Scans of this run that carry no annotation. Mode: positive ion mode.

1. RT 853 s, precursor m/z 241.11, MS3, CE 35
"mz","RA"
"144.9065","135"
"163.1671","141"
"166.9106","96"
"173.0427","283"
"194.9477","1000"
"223.2327","275"

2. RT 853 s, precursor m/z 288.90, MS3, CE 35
"mz","RA"
"100.1362","310"
"135.1384","243"
"189.1258","936"
"199.1808","264"
"212.7993","1000"
"253.1707","441"
"271.3530","244"

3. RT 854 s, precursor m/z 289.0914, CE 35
"mz","RA"
"126.9184","302"
"144.9224","100"
"162.9386","56"
"207.1083","55"
"211.0133","107"
"223.0301","102"
"225.0117","56"
"228.9776","52"
"235.0641","55"
"241.1974","76"
"243.0311","78"
"253.0269","392"
"261.1475","59"
"271.0028","1000"

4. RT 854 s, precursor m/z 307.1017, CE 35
"mz","RA"
"145.0392","130"
"198.9120","104"
"205.1800","91"
"217.0935","233"
"219.1612","168"
"224.9455","89"
"228.8832","226"
"247.0929","253"
"252.9005","123"
"261.0544","118"
"265.0312","99"
"271.0546","274"
"279.0354","121"
"289.2093","1000"

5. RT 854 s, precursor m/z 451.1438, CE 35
"mz","RA"
"144.8237","296"
"162.8825","239"
"184.9502","203"
"213.0359","589"
"241.0533","972"
"253.0779","254"
"270.9465","782"
"288.2690","435"
"289.1050","1000"
"349.2042","121"
"379.1370","177"
"415.1422","377"
"432.2969","198"
"433.1384","283"

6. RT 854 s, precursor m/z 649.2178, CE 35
"mz","RA"
"270.8433","123"
"289.0876","304"
"290.2062","247"
"325.0677","849"
"326.2094","1000"
"360.0482","175"
"362.1381","84"
"470.0679","398"
"486.9980","487"
"487.8218","285"
"631.5645","186"
"632.2531","360"

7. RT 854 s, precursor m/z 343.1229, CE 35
"mz","RA"
"180.9520","121"
"203.1175","209"
"216.9484","129"
"219.1953","145"
"229.1104","217"
"253.1508","240"
"288.9310","135"
"290.1805","151"
"297.0829","158"
"301.0593","137"
"307.2231","118"
"315.3095","115"
"324.7894","1000"
"325.9043","187"

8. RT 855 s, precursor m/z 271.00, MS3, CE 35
"mz","RA"
"126.8873","256"
"161.0409","83"
"185.0714","97"
"187.0215","178"
"205.0486","86"
"207.0634","153"
"214.9664","77"
"223.1074","248"
"224.7908","73"
"225.4663","91"
"229.0934","136"
"235.1077","98"
"243.0630","401"
"253.2299","1000"

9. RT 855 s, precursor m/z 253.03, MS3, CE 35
"mz","RA"
"109.2392","223"
"162.9533","108"
"164.9124","408"
"178.9819","658"
"181.0296","321"
"185.0261","74"
"190.8802","390"
"205.0491","436"
"217.3277","294"
"223.1396","584"
"225.2554","1000"
"235.1451","894"

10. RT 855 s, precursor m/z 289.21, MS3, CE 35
"mz","RA"
"150.6960","294"
"161.0569","111"
"201.2611","86"
"213.1105","355"
"215.1116","94"
"216.4298","105"
"218.6575","295"
"228.9483","180"
"233.2079","154"
"235.2507","487"
"241.2104","187"
"253.0473","107"
"261.1536","448"
"270.9855","1000"

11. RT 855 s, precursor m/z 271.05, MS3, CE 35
"mz","RA"
"163.1978","161"
"166.7504","596"
"170.8416","420"
"217.1046","287"
"225.2521","418"
"235.1436","336"
"241.0508","208"
"243.2603","1000"

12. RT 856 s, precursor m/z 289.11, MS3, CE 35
"mz","RA"
"116.9974","305"
"126.8773","141"
"154.8284","315"
"183.1113","176"
"211.1423","169"
"212.9548","789"
"225.2194","158"
"243.1357","106"
"253.1511","1000"
"271.1153","281"

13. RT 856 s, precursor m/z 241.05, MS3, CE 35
"mz","RA"
"97.0139","176"
"116.9583","395"
"135.0558","229"
"181.0004","290"
"195.1278","1000"
"213.0239","476"
"223.0969","153"

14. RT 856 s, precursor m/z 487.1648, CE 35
"mz","RA"
"162.8876","78"
"271.0959","78"
"307.2460","39"
"324.3598","152"
"325.0624","1000"
"426.9067","34"
"450.9711","56"
"469.2214","172"

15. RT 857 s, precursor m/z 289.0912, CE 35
"mz","RA"
"126.9464","305"
"144.9224","119"
"163.0186","77"
"192.9930","44"
"211.0657","73"
"222.9317","159"
"225.1031","87"
"235.0521","74"
"241.1595","84"
"243.0063","91"
"253.1917","328"
"259.1313","67"
"261.1275","82"
"271.0262","1000"

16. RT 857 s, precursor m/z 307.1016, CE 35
"mz","RA"
"144.9055","90"
"162.8713","117"
"199.0239","65"
"205.1191","134"
"229.1321","72"
"241.0955","83"
"242.9277","126"
"253.2034","103"
"259.1272","73"
"260.9575","126"
"271.0138","376"
"277.1690","76"
"279.0162","109"
"289.0471","1000"

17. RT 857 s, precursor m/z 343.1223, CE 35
"mz","RA"
"180.8876","239"
"199.0513","432"
"233.1443","131"
"240.2682","297"
"259.1234","144"
"269.1648","133"
"283.1617","201"
"289.1064","271"
"289.8519","189"
"295.1042","188"
"315.2943","356"
"324.2991","474"
"325.1501","1000"
"326.3891","178"

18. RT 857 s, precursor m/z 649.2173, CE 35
"mz","RA"
"271.1028","131"
"288.8726","198"
"290.0373","162"
"324.9538","1000"
"325.9340","517"
"349.2643","107"
"450.8317","116"
"452.1690","95"
"485.4796","86"
"561.6319","92"
"614.2592","158"
"631.4526","116"
"632.5823","622"
"640.6152","153"

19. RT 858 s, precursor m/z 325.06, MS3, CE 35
"mz","RA"
"149.4555","109"
"253.1880","392"
"263.2376","370"
"271.1686","675"
"288.6299","1000"
"289.3620","399"
"307.1981","100"

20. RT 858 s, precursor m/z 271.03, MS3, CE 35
"mz","RA"
"126.9631","157"
"129.0570","92"
"145.0998","105"
"181.0640","221"
"193.0467","202"
"207.0558","184"
"210.9696","122"
"217.1781","176"
"223.1203","214"
"225.1109","249"
"234.9717","366"
"240.9475","269"
"243.0910","298"
"253.1395","1000"

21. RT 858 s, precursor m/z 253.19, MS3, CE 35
"mz","RA"
"108.8802","170"
"126.9870","205"
"137.0023","103"
"147.0984","103"
"149.0574","86"
"161.1604","104"
"188.9706","83"
"193.0052","247"
"195.0164","176"
"205.0651","253"
"206.9394","157"
"222.9249","231"
"225.2287","326"
"235.0885","1000"

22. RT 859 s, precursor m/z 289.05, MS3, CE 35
"mz","RA"
"116.9442","105"
"126.9869","304"
"128.8394","124"
"151.0405","123"
"174.9835","106"
"211.0259","176"
"229.2184","122"
"230.9741","185"
"233.3008","285"
"234.9883","129"
"247.2177","144"
"253.0305","580"
"261.0293","112"
"271.1774","1000"

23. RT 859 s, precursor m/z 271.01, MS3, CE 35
"mz","RA"
"162.9059","209"
"253.1640","1000"

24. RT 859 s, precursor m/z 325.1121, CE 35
"mz","RA"
"126.9078","46"
"144.8828","67"
"162.9307","134"
"216.9284","39"
"240.9214","37"
"247.0831","41"
"253.1680","65"
"258.8552","137"
"271.0432","217"
"288.8095","1000"
"306.9854","149"

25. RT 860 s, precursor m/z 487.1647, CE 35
"mz","RA"
"144.8330","38"
"162.9784","44"
"199.1615","34"
"252.9008","37"
"258.7922","45"
"271.1456","78"
"288.9483","357"
"306.8917","72"
"325.0679","1000"
"364.1761","33"
"432.8953","63"
"451.1835","67"
"467.8796","48"
"469.0003","81"

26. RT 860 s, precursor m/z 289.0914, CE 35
"mz","RA"
"127.0007","442"
"144.9940","187"
"192.9549","61"
"199.0804","88"
"211.0364","68"
"223.0847","142"
"229.0999","87"
"235.0913","70"
"241.1111","114"
"243.0420","102"
"247.0352","54"
"253.0056","515"
"259.1366","69"
"271.0899","1000"

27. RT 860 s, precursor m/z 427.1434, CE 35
"mz","RA"
"283.2169","376"
"321.9705","562"
"325.1190","414"
"331.0668","614"
"345.9137","207"
"355.0573","184"
"357.3937","197"
"362.9632","285"
"367.1553","469"
"373.2153","146"
"385.2921","551"
"391.1510","722"
"399.3055","1000"
"409.3867","686"

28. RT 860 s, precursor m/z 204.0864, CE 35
"mz","RA"
"96.0061","126"
"96.9663","34"
"113.9060","515"
"125.9694","316"
"126.9814","37"
"137.9879","217"
"143.9465","217"
"144.9928","61"
"150.0313","81"
"155.9643","232"
"162.0338","43"
"167.9508","1000"
"185.9848","466"

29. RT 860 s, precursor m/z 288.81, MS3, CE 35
"mz","RA"
"126.9585","240"
"144.8353","108"
"193.0025","99"
"198.8946","172"
"210.9274","195"
"222.9846","162"
"224.9006","91"
"227.0005","68"
"229.1241","231"
"241.1231","97"
"243.0157","154"
"253.0173","648"
"261.0572","82"
"271.1454","1000"

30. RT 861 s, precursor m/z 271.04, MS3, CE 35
"mz","RA"
"111.0263","78"
"126.9599","298"
"140.8886","107"
"144.8372","117"
"165.1069","68"
"179.1176","70"
"181.1909","140"
"192.8938","206"
"207.1926","94"
"224.9911","167"
"235.0215","476"
"241.1628","735"
"242.8774","81"
"253.0431","1000"

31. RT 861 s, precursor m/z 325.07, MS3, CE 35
"mz","RA"
"144.8581","313"
"162.6866","246"
"195.0003","109"
"214.8244","348"
"240.9398","128"
"246.9783","282"
"258.4474","167"
"260.8498","181"
"270.9859","362"
"283.6949","167"
"287.5560","141"
"288.8294","1000"

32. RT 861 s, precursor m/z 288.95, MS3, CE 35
"mz","RA"
"229.0669","239"
"235.3535","1000"

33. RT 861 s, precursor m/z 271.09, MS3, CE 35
"mz","RA"
"98.9832","179"
"126.9394","183"
"129.0090","159"
"134.7755","161"
"150.8620","156"
"163.1506","259"
"181.0395","306"
"192.9960","263"
"215.1147","221"
"222.7921","344"
"225.2530","212"
"228.6003","236"
"243.0644","266"
"253.0243","1000"

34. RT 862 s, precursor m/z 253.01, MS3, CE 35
"mz","RA"
"96.8373","185"
"108.9899","355"
"126.8659","225"
"139.0430","89"
"145.2639","62"
"151.0819","83"
"177.2327","395"
"178.8715","91"
"193.2092","239"
"207.1243","814"
"211.5988","69"
"223.1317","583"
"225.0491","617"
"235.1495","1000"

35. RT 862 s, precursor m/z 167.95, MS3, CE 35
"mz","RA"
"109.9654","1000"
"121.9235","49"
"125.9397","946"
"126.9232","129"
"137.9725","153"
"150.0176","584"

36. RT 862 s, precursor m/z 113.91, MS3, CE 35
"mz","RA"
"95.9537","1000"

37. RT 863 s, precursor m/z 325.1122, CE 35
"mz","RA"
"126.9065","41"
"144.8585","64"
"162.8526","127"
"252.9428","74"
"258.9631","126"
"271.0398","233"
"288.7848","1000"
"306.9255","145"

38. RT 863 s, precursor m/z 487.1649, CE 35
"mz","RA"
"162.8459","41"
"270.8468","65"
"288.2702","37"
"288.9027","265"
"306.7656","56"
"325.0718","1000"
"451.0168","91"
"468.8019","31"

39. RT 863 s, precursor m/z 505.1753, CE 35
"mz","RA"
"200.9851","203"
"319.1906","277"
"325.0054","463"
"342.2743","292"
"343.1282","147"
"361.0899","527"
"376.8767","164"
"379.2081","169"
"441.3425","218"
"468.9398","174"
"470.4840","172"
"477.2275","309"
"487.0189","1000"
"488.0074","367"

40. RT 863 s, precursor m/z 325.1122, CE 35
"mz","RA"
"183.0077","87"
"205.2021","96"
"235.0964","92"
"249.0452","161"
"254.9820","170"
"260.8805","168"
"266.9974","130"
"271.0309","91"
"279.1947","92"
"283.0631","143"
"285.2054","155"
"288.9789","102"
"290.8050","939"
"309.1131","1000"

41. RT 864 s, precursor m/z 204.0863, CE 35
"mz","RA"
"83.9704","37"
"95.9692","122"
"114.0288","531"
"125.9280","309"
"138.0047","251"
"143.9520","224"
"144.9975","62"
"150.0382","66"
"156.0478","213"
"162.0104","47"
"167.9405","1000"
"186.0126","432"

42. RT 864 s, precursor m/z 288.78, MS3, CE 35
"mz","RA"
"126.9643","212"
"180.9537","61"
"183.2108","62"
"188.9459","86"
"192.9244","55"
"199.0463","61"
"203.0988","75"
"211.2647","56"
"225.0341","178"
"229.0883","118"
"241.1521","189"
"243.2697","134"
"253.0562","605"
"271.1283","1000"

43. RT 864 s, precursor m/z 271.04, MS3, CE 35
"mz","RA"
"96.9821","139"
"126.9506","228"
"151.1479","119"
"162.9375","99"
"168.8432","193"
"181.0378","364"
"190.7496","120"
"193.1433","106"
"207.0728","95"
"212.8987","109"
"217.2988","85"
"235.0297","458"
"241.0960","455"
"253.0914","1000"

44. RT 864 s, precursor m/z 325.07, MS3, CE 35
"mz","RA"
"144.7878","136"
"211.1622","256"
"246.9138","154"
"270.8915","129"
"277.2780","101"
"288.9696","1000"

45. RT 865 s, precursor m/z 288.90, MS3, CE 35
"mz","RA"
"97.0593","1000"

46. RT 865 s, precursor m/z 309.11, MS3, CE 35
"mz","RA"
"193.0821","129"
"203.1918","132"
"205.3794","144"
"213.2928","135"
"224.1455","109"
"231.1589","85"
"235.1565","94"
"237.0427","134"
"245.1521","172"
"248.8916","143"
"261.1777","151"
"263.1697","194"
"281.1221","310"
"291.1559","1000"

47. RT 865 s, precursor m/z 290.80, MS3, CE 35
"mz","RA"
"109.0976","205"
"119.1994","124"
"199.0893","174"
"200.9512","313"
"203.1434","959"
"207.0765","218"
"224.8090","346"
"229.2289","812"
"231.2274","590"
"249.1554","598"
"255.1569","628"
"261.1904","205"
"263.3082","252"
"273.1006","1000"

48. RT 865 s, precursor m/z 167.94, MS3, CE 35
"mz","RA"
"98.0163","102"
"109.9684","1000"
"122.1159","35"
"126.0070","824"
"127.0029","137"
"137.9906","228"
"140.1271","49"
"149.9514","671"

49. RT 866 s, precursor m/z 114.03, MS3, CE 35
"mz","RA"
"95.9561","1000"

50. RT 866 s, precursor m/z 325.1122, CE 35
"mz","RA"
"126.9136","50"
"144.9983","57"
"162.8250","123"
"217.0019","33"
"240.8219","31"
"246.9495","30"
"253.0135","81"
"258.8138","187"
"271.0575","256"
"288.3010","122"
"288.9286","1000"
"306.9670","170"

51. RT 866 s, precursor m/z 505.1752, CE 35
"mz","RA"
"253.2603","88"
"263.2223","96"
"324.9733","184"
"343.2819","260"
"347.3050","102"
"360.9687","163"
"361.6595","88"
"379.2328","132"
"404.9347","92"
"444.9651","116"
"463.1931","126"
"468.6912","233"
"469.3874","119"
"487.0558","1000"

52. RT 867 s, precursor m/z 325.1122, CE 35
"mz","RA"
"145.0619","33"
"145.9819","43"
"163.9097","44"
"217.8750","37"
"241.8975","31"
"254.0253","100"
"259.9113","189"
"272.0114","286"
"289.1942","131"
"289.9857","1000"
"307.9310","184"

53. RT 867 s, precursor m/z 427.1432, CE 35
"mz","RA"
"216.1804","221"
"289.2628","323"
"298.2085","297"
"299.1452","194"
"318.9911","297"
"323.0738","425"
"345.2172","189"
"363.3913","189"
"364.2121","220"
"378.6711","256"
"390.1254","311"
"399.4192","605"
"408.3914","771"
"409.2485","1000"

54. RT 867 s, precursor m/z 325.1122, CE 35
"mz","RA"
"162.8204","62"
"164.9799","93"
"183.0076","80"
"242.8531","62"
"255.0673","90"
"261.1176","154"
"271.1075","67"
"273.0255","195"
"281.1689","86"
"288.7646","143"
"290.3124","130"
"291.0272","1000"
"299.1447","65"
"309.2016","952"

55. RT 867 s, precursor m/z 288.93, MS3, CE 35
"mz","RA"
"127.0594","67"
"144.9997","153"
"163.0196","81"
"199.1252","218"
"203.0262","85"
"210.9128","119"
"215.0728","98"
"223.0289","258"
"225.0850","64"
"229.0628","69"
"235.1715","75"
"241.1867","105"
"253.0575","541"
"270.9507","1000"

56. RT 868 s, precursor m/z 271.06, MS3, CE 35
"mz","RA"
"96.8898","222"
"126.9420","233"
"145.0240","240"
"153.0661","241"
"164.9578","166"
"177.0048","186"
"181.0524","483"
"186.7710","164"
"192.9979","458"
"211.0679","272"
"225.0074","138"
"235.0908","558"
"241.1978","1000"
"253.0560","841"

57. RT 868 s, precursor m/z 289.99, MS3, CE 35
"mz","RA"
"100.8377","186"
"130.2185","84"
"166.3238","309"
"204.1378","75"
"211.2252","353"
"223.8709","131"
"225.8870","332"
"230.1815","332"
"243.3701","103"
"244.1834","305"
"253.9948","1000"
"272.1849","665"

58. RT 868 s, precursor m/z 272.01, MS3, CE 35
"mz","RA"
"128.0690","39"
"128.9281","82"
"144.8112","91"
"147.8231","66"
"153.0156","94"
"158.5949","86"
"178.1035","329"
"194.0210","177"
"208.0559","62"
"212.0019","124"
"236.0038","240"
"242.1909","630"
"244.1862","105"
"254.2568","1000"

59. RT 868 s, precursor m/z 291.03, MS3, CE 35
"mz","RA"
"127.8193","195"
"134.8736","193"
"145.1387","135"
"172.2077","193"
"205.1082","325"
"212.8106","59"
"225.2125","54"
"233.2267","104"
"235.5158","126"
"244.9897","193"
"253.2202","146"
"254.9866","78"
"263.7095","59"
"273.2129","1000"

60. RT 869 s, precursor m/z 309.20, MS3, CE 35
"mz","RA"
"184.9530","156"
"201.0091","170"
"209.1237","246"
"219.0418","253"
"244.9648","208"
"249.0848","321"
"260.7446","382"
"261.4715","186"
"263.0549","328"
"267.1090","162"
"273.1999","359"
"280.6975","219"
"281.3505","1000"
"291.1348","731"

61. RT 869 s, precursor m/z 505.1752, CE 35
"mz","RA"
"271.1359","132"
"289.1577","167"
"325.1947","266"
"343.1598","579"
"352.1287","163"
"361.0609","270"
"397.4004","124"
"433.2226","199"
"451.3836","236"
"462.3676","177"
"469.2476","245"
"486.2132","207"
"487.1894","1000"
"487.9349","168"

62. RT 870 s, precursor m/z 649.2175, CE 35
"mz","RA"
"223.0869","38"
"258.7749","38"
"270.7825","100"
"288.8025","161"
"306.9351","37"
"325.0534","1000"
"486.7776","191"
"611.9533","32"

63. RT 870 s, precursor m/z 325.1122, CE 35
"mz","RA"
"144.9193","43"
"162.8695","88"
"163.8499","46"
"217.8944","41"
"254.1510","94"
"259.9197","199"
"271.9320","352"
"289.2139","210"
"289.8967","1000"
"307.9531","270"

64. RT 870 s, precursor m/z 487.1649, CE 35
"mz","RA"
"162.8777","95"
"165.1134","31"
"181.9414","33"
"241.8548","38"
"248.0458","66"
"271.1121","39"
"271.9991","37"
"289.3164","159"
"290.0104","101"
"324.9162","1000"
"325.9484","441"
"452.1428","205"
"469.3852","138"
"470.2796","118"

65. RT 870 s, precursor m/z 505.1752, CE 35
"mz","RA"
"164.9590","44"
"182.0352","358"
"326.0339","112"
"335.1509","139"
"344.0638","39"
"352.9892","65"
"422.3208","57"
"469.7378","35"
"478.2327","40"
"488.1982","1000"

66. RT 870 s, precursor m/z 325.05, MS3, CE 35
"mz","RA"
"255.1005","251"
"288.7404","1000"

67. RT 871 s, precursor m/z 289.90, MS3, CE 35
"mz","RA"
"127.9009","353"
"144.9642","786"
"180.1498","212"
"212.3137","1000"
"216.9196","354"
"244.2221","931"
"253.9350","373"

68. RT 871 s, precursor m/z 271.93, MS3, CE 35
"mz","RA"
"108.9142","401"
"182.1775","330"
"189.9337","855"
"212.9987","351"
"214.1795","403"
"217.0849","179"
"224.2677","1000"
"236.1929","327"
"241.9423","480"

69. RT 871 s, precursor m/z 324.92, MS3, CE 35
"mz","RA"
"228.2550","1000"
"271.0750","392"

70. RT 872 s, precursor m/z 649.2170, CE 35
"mz","RA"
"223.0999","49"
"229.1128","79"
"247.2201","56"
"271.1015","129"
"288.8134","245"
"325.0323","1000"
"420.4232","132"
"450.9497","61"
"469.0065","77"
"486.4832","226"
"488.3599","183"
"613.0074","41"
"630.5734","57"
"631.5484","237"

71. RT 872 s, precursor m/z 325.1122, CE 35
"mz","RA"
"127.0774","36"
"145.8805","55"
"163.8502","43"
"217.9258","36"
"223.2300","37"
"242.0009","35"
"254.1511","45"
"266.1144","38"
"268.2170","37"
"269.2250","140"
"272.0023","210"
"289.9301","1000"
"308.0669","259"

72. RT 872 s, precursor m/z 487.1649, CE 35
"mz","RA"
"188.0506","53"
"235.0223","50"
"246.9275","69"
"271.2581","107"
"272.2230","56"
"279.1640","58"
"289.9171","271"
"324.9916","1000"
"326.0732","1000"
"344.1495","62"
"362.2635","70"
"406.1402","47"
"452.3657","264"
"470.2618","312"

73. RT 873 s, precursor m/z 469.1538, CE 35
"mz","RA"
"198.1370","138"
"279.3133","316"
"289.0771","260"
"302.0329","554"
"307.1589","171"
"325.3979","238"
"345.1582","339"
"402.2095","164"
"407.3856","158"
"408.4182","148"
"433.3139","201"
"450.3714","1000"
"451.1194","854"
"451.8405","602"

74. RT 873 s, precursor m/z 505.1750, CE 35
"mz","RA"
"165.1179","53"
"182.1001","332"
"326.2632","141"
"335.1756","44"
"343.2639","48"
"344.1982","105"
"352.9023","43"
"362.2427","44"
"391.0286","40"
"421.9790","53"
"445.9776","40"
"469.1501","47"
"470.3264","123"
"488.1987","1000"

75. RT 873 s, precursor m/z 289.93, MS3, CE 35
"mz","RA"
"108.8860","419"
"127.1183","222"
"127.8360","179"
"139.0021","762"
"200.0167","200"
"223.9015","671"
"229.9965","200"
"241.6821","200"
"253.8978","203"
"272.3000","1000"

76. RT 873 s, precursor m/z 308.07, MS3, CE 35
"mz","RA"
"196.1492","114"
"200.1347","813"
"201.1779","276"
"215.9549","135"
"218.0844","889"
"220.1378","398"
"223.7859","177"
"236.1646","177"
"244.0116","254"
"260.3721","464"
"262.3779","301"
"278.2701","179"
"279.9996","293"
"289.7990","1000"

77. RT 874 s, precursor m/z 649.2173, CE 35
"mz","RA"
"241.2574","31"
"243.0771","33"
"259.1349","144"
"270.9091","121"
"288.8118","319"
"307.1698","136"
"325.0497","1000"
"458.3093","88"
"486.5654","275"
"487.2104","79"
"559.1365","50"
"601.1811","66"
"613.3102","52"
"631.1740","241"

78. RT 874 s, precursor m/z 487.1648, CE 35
"mz","RA"
"146.1790","42"
"271.9599","95"
"289.1139","101"
"290.0515","165"
"308.1246","128"
"308.9937","44"
"324.8529","461"
"326.0334","1000"
"362.1633","117"
"439.8457","54"
"440.6838","76"
"452.1729","61"
"460.1683","80"
"470.1068","447"

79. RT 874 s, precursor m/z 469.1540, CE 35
"mz","RA"
"145.1413","73"
"241.2542","61"
"271.0264","225"
"289.3632","122"
"306.9806","796"
"325.0215","1000"
"378.8716","80"
"384.9275","57"
"397.4408","54"
"403.1749","156"
"415.0648","60"
"421.2486","48"
"433.1712","259"
"451.0605","822"

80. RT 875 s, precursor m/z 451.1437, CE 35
"mz","RA"
"163.0621","144"
"212.8450","387"
"241.1288","1000"
"253.0909","651"
"270.9851","803"
"288.8441","786"
"367.0617","142"
"372.9452","151"
"385.1951","178"
"391.1889","140"
"397.0203","154"
"414.9721","191"
"432.3959","245"
"433.1684","521"

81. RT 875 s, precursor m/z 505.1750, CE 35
"mz","RA"
"182.1865","268"
"326.1372","194"
"335.1847","38"
"344.3005","77"
"470.4038","45"
"488.1841","1000"

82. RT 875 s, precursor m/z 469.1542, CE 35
"mz","RA"
"214.9219","335"
"221.1661","151"
"244.1890","293"
"258.9912","155"
"307.1071","325"
"321.0634","179"
"322.3857","179"
"325.3442","333"
"330.9567","203"
"409.1868","581"
"433.2358","212"
"451.1670","727"
"452.3564","381"
"460.3686","1000"

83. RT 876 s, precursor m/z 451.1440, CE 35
"mz","RA"
"144.8174","178"
"162.9945","291"
"172.9279","104"
"213.0583","217"
"241.1016","1000"
"252.9697","318"
"270.9630","498"
"289.0233","990"
"307.2632","141"
"361.2615","149"
"396.9233","142"
"415.0419","272"
"432.6685","175"
"433.2740","544"

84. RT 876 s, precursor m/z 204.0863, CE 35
"mz","RA"
"83.9657","35"
"95.9177","145"
"114.0019","559"
"125.9339","329"
"127.0322","34"
"137.9375","302"
"143.9455","215"
"144.9996","75"
"150.0069","83"
"156.0693","218"
"162.0849","41"
"168.0176","1000"
"186.0210","521"

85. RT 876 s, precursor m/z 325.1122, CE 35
"mz","RA"
"126.9989","83"
"237.1159","83"
"242.8782","84"
"254.9476","84"
"260.8627","167"
"271.0780","95"
"273.0824","249"
"281.0833","100"
"285.0500","92"
"288.8984","116"
"290.3563","120"
"290.9977","1000"
"299.0956","90"
"309.0139","798"

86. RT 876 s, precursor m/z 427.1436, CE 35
"mz","RA"
"222.9902","415"
"225.0966","890"
"257.2579","1000"
"289.1389","432"
"295.1135","896"
"337.0233","429"
"345.3235","688"
"353.2165","575"
"356.4243","652"
"366.2135","536"
"367.1064","659"
"391.1866","976"
"395.3799","503"
"409.2691","876"

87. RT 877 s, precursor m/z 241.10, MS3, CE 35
"mz","RA"
"84.7722","120"
"115.1068","281"
"117.0325","272"
"127.0905","133"
"144.9824","238"
"153.0683","493"
"195.0455","1000"
"213.1217","70"
"223.0501","138"

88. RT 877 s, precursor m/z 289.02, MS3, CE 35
"mz","RA"
"213.0214","1000"
"225.0716","493"
"229.0606","603"
"231.2238","137"
"270.9151","451"

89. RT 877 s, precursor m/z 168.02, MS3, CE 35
"mz","RA"
"109.9801","1000"
"121.9929","31"
"124.0435","73"
"125.9473","830"
"137.9273","123"
"149.9828","838"

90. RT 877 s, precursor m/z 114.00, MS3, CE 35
"mz","RA"
"95.8997","1000"

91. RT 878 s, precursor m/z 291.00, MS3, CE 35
"mz","RA"
"125.9882","262"
"147.0937","221"
"166.2159","410"
"195.0684","153"
"207.1657","175"
"208.9330","272"
"230.9056","399"
"245.0171","141"
"253.2067","393"
"254.6149","224"
"256.5647","306"
"263.0899","1000"
"271.1967","420"
"273.3560","590"

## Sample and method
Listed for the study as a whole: food metagenome, blank sample
MS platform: LTQ-FT (Thermo Fisher Scientific)
Sample: organism: food metagenome; food: Honey
Project: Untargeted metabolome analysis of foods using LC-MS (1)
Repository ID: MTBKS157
